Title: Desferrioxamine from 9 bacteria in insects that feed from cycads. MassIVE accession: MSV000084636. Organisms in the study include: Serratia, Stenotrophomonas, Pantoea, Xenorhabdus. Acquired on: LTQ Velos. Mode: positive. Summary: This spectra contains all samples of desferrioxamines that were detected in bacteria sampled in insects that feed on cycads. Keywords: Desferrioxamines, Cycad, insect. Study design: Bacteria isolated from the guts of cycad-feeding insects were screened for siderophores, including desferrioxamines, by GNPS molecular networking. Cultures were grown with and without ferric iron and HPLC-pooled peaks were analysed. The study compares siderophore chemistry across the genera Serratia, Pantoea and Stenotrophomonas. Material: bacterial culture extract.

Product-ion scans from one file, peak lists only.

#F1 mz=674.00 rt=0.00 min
'657.7313','5';
'657.1302','100';
'656.1116','15';
'630.1126','6';
'629.1595','43';
'612.0961','11';
'573.0455','10';
'546.0926','45';
'528.0908','10';
'527.0645','6';
'462.0916','4';
'431.1364','4';
'430.1104','8';
'403.1558','6'

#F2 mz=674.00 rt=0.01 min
'657.7355','5';
'657.1284','100';
'656.1121','15';
'630.1155','6';
'629.1605','44';
'612.0955','11';
'573.0433','9';
'546.0904','45';
'528.0925','10';
'527.0621','6';
'462.0940','4';
'431.1353','4';
'430.1089','8';
'403.1542','6'

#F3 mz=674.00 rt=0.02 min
'657.7302','5';
'657.1273','100';
'656.1115','15';
'630.0876','6';
'629.1592','43';
'612.0955','10';
'573.0404','9';
'546.1167','47';
'528.0944','10';
'527.0682','7';
'462.0876','4';
'431.1410','4';
'430.1072','8';
'403.1516','6'

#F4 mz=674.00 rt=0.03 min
'657.1570','100';
'656.1133','14';
'630.0918','5';
'629.1577','41';
'612.0984','10';
'610.0442','3';
'573.0385','9';
'546.0881','43';
'528.0950','9';
'527.0694','6';
'462.0845','4';
'431.1381','3';
'430.1089','8';
'403.1544','6'

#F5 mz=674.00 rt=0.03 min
'657.1561','100';
'656.1143','14';
'630.0903','5';
'629.1577','42';
'612.0941','10';
'610.0470','3';
'573.0394','8';
'546.0875','43';
'528.0941','9';
'527.0644','6';
'462.0648','4';
'431.1366','4';
'430.1087','8';
'403.1511','6'

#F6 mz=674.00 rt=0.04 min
'657.1586','100';
'656.1174','14';
'630.1173','6';
'629.1610','42';
'612.0968','10';
'610.0510','3';
'573.0371','8';
'546.0903','43';
'528.0966','9';
'527.0667','6';
'462.0864','4';
'431.1396','4';
'430.1110','8';
'403.1529','6'

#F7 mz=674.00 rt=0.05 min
'657.1594','100';
'656.1104','14';
'630.1162','6';
'629.1598','43';
'612.0981','10';
'610.0519','3';
'573.0449','8';
'546.1199','45';
'528.0972','9';
'527.0630','6';
'462.0875','4';
'431.1344','4';
'430.1116','8';
'403.1631','6'

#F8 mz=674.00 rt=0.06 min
'657.1583','100';
'656.1073','14';
'630.1149','6';
'629.1603','42';
'612.0968','10';
'610.0511','3';
'573.0442','8';
'546.1197','45';
'528.0986','10';
'527.0714','6';
'462.0880','4';
'431.1346','4';
'430.1099','8';
'403.1613','6'

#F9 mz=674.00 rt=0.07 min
'657.7283','5';
'657.1273','100';
'656.1066','15';
'630.1119','6';
'629.1614','44';
'612.0975','10';
'573.0371','9';
'546.1182','47';
'528.0975','10';
'527.0692','7';
'462.0881','4';
'431.1371','4';
'430.1084','8';
'403.1575','6'

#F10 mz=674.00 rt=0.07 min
'657.1593','100';
'656.1083','14';
'630.0879','6';
'629.1627','41';
'612.0974','10';
'573.0345','9';
'546.1193','45';
'528.0995','9';
'527.0742','7';
'470.0825','3';
'462.0858','4';
'431.1310','4';
'430.1086','8';
'403.1497','6'

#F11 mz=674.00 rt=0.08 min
'657.7302','5';
'657.1283','100';
'656.1079','15';
'630.0728','6';
'629.1577','44';
'612.0981','11';
'573.0371','9';
'546.1175','48';
'528.0981','10';
'527.0743','7';
'462.0794','4';
'431.1280','4';
'430.1090','9';
'403.1630','6'

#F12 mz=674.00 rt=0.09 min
'657.7314','5';
'657.1281','100';
'656.1093','15';
'630.0876','6';
'629.1603','44';
'612.1017','11';
'573.0379','9';
'546.1187','48';
'528.1006','9';
'527.0732','7';
'462.0907','4';
'431.1270','4';
'430.1074','9';
'403.1693','6'

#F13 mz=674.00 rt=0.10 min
'657.7341','5';
'657.1263','100';
'656.1058','16';
'630.1127','6';
'629.1582','44';
'612.1002','11';
'573.0431','9';
'546.1182','47';
'528.1016','10';
'527.0666','8';
'462.0825','4';
'431.1250','4';
'430.1019','9';
'403.1536','6'

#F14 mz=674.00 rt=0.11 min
'657.7472','5';
'657.1279','100';
'656.1080','16';
'630.1096','6';
'629.1603','44';
'612.0992','11';
'573.0416','10';
'546.1200','47';
'528.1021','10';
'527.0695','8';
'470.0772','4';
'462.0782','4';
'430.1002','10';
'403.1602','6'

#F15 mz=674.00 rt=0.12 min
'657.7509','5';
'657.1284','100';
'656.1067','18';
'630.1035','7';
'629.1605','44';
'612.0991','12';
'573.0399','10';
'557.0647','5';
'546.1200','47';
'528.1058','10';
'527.0703','11';
'470.0713','6';
'430.1102','13';
'403.1570','6'

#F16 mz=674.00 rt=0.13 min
'657.7496','5';
'657.1237','100';
'656.1038','19';
'630.0837','7';
'629.1530','44';
'612.0941','12';
'573.0361','10';
'557.0581','6';
'546.1169','47';
'528.1012','10';
'527.0648','12';
'470.0675','6';
'430.1108','14';
'403.1505','6'

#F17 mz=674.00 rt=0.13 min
'657.7504','5';
'657.1209','100';
'656.1024','20';
'630.0768','7';
'629.1516','44';
'612.0924','13';
'573.0311','11';
'557.0551','7';
'546.1160','47';
'528.1006','10';
'527.0623','14';
'470.0859','7';
'430.1033','17';
'403.1522','6'

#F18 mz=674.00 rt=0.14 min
'657.7468','5';
'657.1205','100';
'656.1061','22';
'630.0752','8';
'629.1512','43';
'612.0902','13';
'573.0322','11';
'557.0594','8';
'546.1150','47';
'528.0998','10';
'527.0617','17';
'470.0852','8';
'430.1016','20';
'403.1562','6'

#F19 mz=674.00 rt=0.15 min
'657.7450','5';
'657.1230','100';
'656.1171','22';
'630.0759','8';
'629.1549','43';
'612.0912','13';
'573.0363','11';
'557.0618','8';
'546.1174','47';
'528.1031','10';
'527.0625','17';
'470.0693','8';
'430.1046','20';
'403.1583','6'

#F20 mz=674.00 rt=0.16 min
'657.7483','5';
'657.1224','100';
'656.1099','22';
'630.0754','8';
'629.1547','43';
'612.0903','13';
'573.0376','11';
'557.0601','8';
'546.1167','47';
'528.0994','10';
'527.0603','18';
'470.0680','9';
'430.1028','21';
'403.1580','6'

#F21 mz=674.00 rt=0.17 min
'657.7445','5';
'657.1231','100';
'656.1093','22';
'630.0753','8';
'629.1552','44';
'612.0905','12';
'573.0371','11';
'557.0582','8';
'546.1145','47';
'528.0998','10';
'527.0587','17';
'470.0672','9';
'430.1036','20';
'403.1607','6'

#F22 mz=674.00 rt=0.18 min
'657.7444','5';
'657.1223','100';
'656.1118','21';
'630.0770','8';
'629.1566','44';
'612.0890','12';
'573.0372','11';
'557.0541','8';
'546.1134','47';
'528.0981','10';
'527.0576','17';
'470.0661','8';
'430.1043','20';
'403.1625','6'

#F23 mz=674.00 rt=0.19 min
'657.7451','5';
'657.1225','100';
'656.1115','21';
'630.0781','8';
'629.1561','43';
'612.0904','12';
'573.0365','11';
'557.0552','8';
'546.1129','47';
'528.0995','10';
'527.0575','17';
'470.0665','8';
'430.1041','20';
'403.1629','6'

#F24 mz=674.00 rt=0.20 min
'657.7430','5';
'657.1245','100';
'656.1115','21';
'630.0793','7';
'629.1582','43';
'612.0927','12';
'573.0402','11';
'557.0557','8';
'546.1147','46';
'528.0989','10';
'527.0589','16';
'470.0670','8';
'430.1035','19';
'403.1663','6'

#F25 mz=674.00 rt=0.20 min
'657.7399','5';
'657.1244','100';
'656.1161','21';
'630.0778','7';
'629.1554','43';
'612.0916','12';
'573.0405','11';
'557.0582','8';
'546.1168','47';
'528.0994','10';
'527.0635','17';
'470.0984','9';
'430.1042','20';
'403.1727','6'

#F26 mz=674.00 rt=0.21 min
'657.7431','5';
'657.1198','100';
'656.1071','23';
'630.0699','8';
'629.1509','43';
'612.0834','13';
'573.0330','11';
'557.0553','9';
'546.1134','46';
'528.0902','10';
'527.0571','19';
'470.0921','10';
'430.0986','22';
'403.1699','6'

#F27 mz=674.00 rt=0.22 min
'657.7405','5';
'657.1187','100';
'656.1063','24';
'630.0680','8';
'629.1497','43';
'612.0829','13';
'573.0315','12';
'557.0548','10';
'546.1134','46';
'528.0884','10';
'527.0583','20';
'470.0863','10';
'430.0994','23';
'403.1711','6'

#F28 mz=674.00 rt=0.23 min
'657.1204','100';
'656.1080','25';
'630.0698','8';
'629.1514','43';
'612.0848','14';
'573.0330','13';
'557.0608','11';
'546.1148','46';
'539.0450','5';
'528.0881','10';
'527.0608','22';
'470.0913','11';
'430.1031','26';
'403.1683','6'

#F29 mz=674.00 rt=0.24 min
'657.1236','100';
'656.1188','28';
'630.0735','9';
'629.1541','43';
'612.0936','16';
'573.0363','14';
'557.0627','12';
'546.1167','46';
'539.0493','6';
'528.0898','10';
'527.0650','25';
'470.0960','13';
'430.1077','28';
'403.1672','6'

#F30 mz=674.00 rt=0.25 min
'657.1266','100';
'656.1243','28';
'630.0755','9';
'629.1580','43';
'612.0974','15';
'573.0419','14';
'557.0720','12';
'546.1219','46';
'539.0549','6';
'528.0928','10';
'527.0695','25';
'470.1001','13';
'430.1122','28';
'403.1713','6'

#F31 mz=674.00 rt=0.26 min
'657.1230','100';
'656.1204','28';
'630.0696','9';
'629.1553','43';
'612.0956','15';
'573.0400','14';
'557.0676','13';
'546.1213','46';
'539.0490','6';
'528.0903','10';
'527.0674','26';
'470.0704','12';
'430.1103','29';
'403.1731','6'

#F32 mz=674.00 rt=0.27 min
'657.1281','100';
'656.1262','27';
'630.0745','9';
'629.1617','43';
'612.1010','15';
'573.0444','14';
'557.0725','12';
'546.1274','46';
'539.0521','6';
'528.0964','10';
'527.0731','25';
'470.1021','13';
'430.1146','28';
'403.1783','6'

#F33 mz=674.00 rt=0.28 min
'657.1260','100';
'656.1248','27';
'630.0732','10';
'629.1598','43';
'612.0980','15';
'573.0422','14';
'557.0704','12';
'546.1258','46';
'539.0515','6';
'528.0951','10';
'527.0725','24';
'470.1009','13';
'430.1133','28';
'403.1752','6'

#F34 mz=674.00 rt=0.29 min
'657.1674','100';
'656.1285','22';
'630.0725','8';
'629.1597','38';
'612.0957','12';
'573.0411','11';
'557.0709','10';
'546.0989','39';
'539.0529','5';
'528.0962','9';
'527.0724','20';
'470.0976','10';
'430.1140','22';
'403.1746','5'

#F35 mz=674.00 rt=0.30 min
'657.1678','100';
'656.1304','22';
'630.0740','8';
'629.1621','38';
'612.0978','12';
'573.0427','11';
'557.0723','10';
'546.1003','39';
'539.0543','5';
'528.0986','9';
'527.0736','19';
'470.1002','10';
'430.1158','22';
'403.1755','6'

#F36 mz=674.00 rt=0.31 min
'657.1643','100';
'656.1295','22';
'630.0737','8';
'629.1597','39';
'612.0967','12';
'573.0421','11';
'557.0717','9';
'546.0981','39';
'539.0538','4';
'528.0970','9';
'527.0729','19';
'470.0995','10';
'430.1151','21';
'403.1736','6'

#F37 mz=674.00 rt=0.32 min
'657.1647','100';
'656.1313','22';
'630.0749','8';
'629.1609','39';
'612.0980','12';
'573.0441','11';
'557.0731','10';
'546.0995','39';
'539.0554','5';
'528.0983','9';
'527.0743','20';
'470.1012','10';
'430.1168','22';
'403.1743','6'

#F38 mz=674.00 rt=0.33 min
'657.1650','100';
'656.1334','23';
'630.0773','8';
'629.1620','39';
'612.1014','13';
'573.0463','12';
'557.0741','10';
'546.1011','40';
'539.0573','5';
'528.0996','9';
'527.0769','21';
'470.1027','11';
'430.1180','23';
'403.1752','6'

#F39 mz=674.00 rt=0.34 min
'657.1624','100';
'656.1294','25';
'630.0758','8';
'629.1599','39';
'612.1014','14';
'573.0462','12';
'557.0702','11';
'546.0994','40';
'539.0562','5';
'528.0989','9';
'527.0750','22';
'470.1015','12';
'430.1180','25';
'403.1754','6'

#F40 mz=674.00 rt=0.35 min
'657.1628','100';
'656.1343','26';
'630.0779','9';
'629.1646','39';
'612.1069','14';
'573.0499','13';
'557.0776','12';
'546.1035','40';
'539.0598','6';
'528.1021','9';
'527.0787','24';
'470.1086','12';
'430.1212','27';
'403.1774','6'

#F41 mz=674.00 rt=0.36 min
'657.1752','100';
'656.1310','26';
'630.0787','9';
'629.1633','39';
'612.1080','14';
'573.0536','13';
'557.0782','11';
'546.1039','40';
'539.0588','5';
'528.1018','9';
'527.0780','23';
'470.1090','12';
'430.1235','26';
'403.1782','6'

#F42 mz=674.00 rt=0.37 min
'657.1730','100';
'656.1312','25';
'630.0782','9';
'629.1636','40';
'612.1086','15';
'573.0542','13';
'557.0778','11';
'546.1057','40';
'539.0598','5';
'528.1011','9';
'527.0783','22';
'470.1053','12';
'430.1239','25';
'403.1808','6'

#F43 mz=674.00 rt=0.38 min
'657.1714','100';
'656.1302','25';
'630.0774','9';
'629.1626','40';
'612.1082','15';
'573.0535','13';
'557.0760','11';
'546.1053','41';
'539.0592','5';
'528.1047','9';
'527.0781','22';
'470.1057','11';
'430.1230','24';
'403.1800','6'

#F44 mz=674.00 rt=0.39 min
'657.1679','100';
'656.1282','25';
'630.0759','9';
'629.1614','40';
'612.1066','15';
'573.0529','13';
'557.0747','11';
'546.1042','41';
'539.0576','5';
'528.1038','9';
'527.0766','22';
'470.1034','11';
'430.1214','25';
'403.1782','6'

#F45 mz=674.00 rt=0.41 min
'657.1684','100';
'656.1279','25';
'630.0759','9';
'629.1613','40';
'612.1064','15';
'573.0529','13';
'557.0748','11';
'546.1044','41';
'539.0575','5';
'528.1038','9';
'527.0765','22';
'470.1035','11';
'430.1213','24';
'403.1781','6'
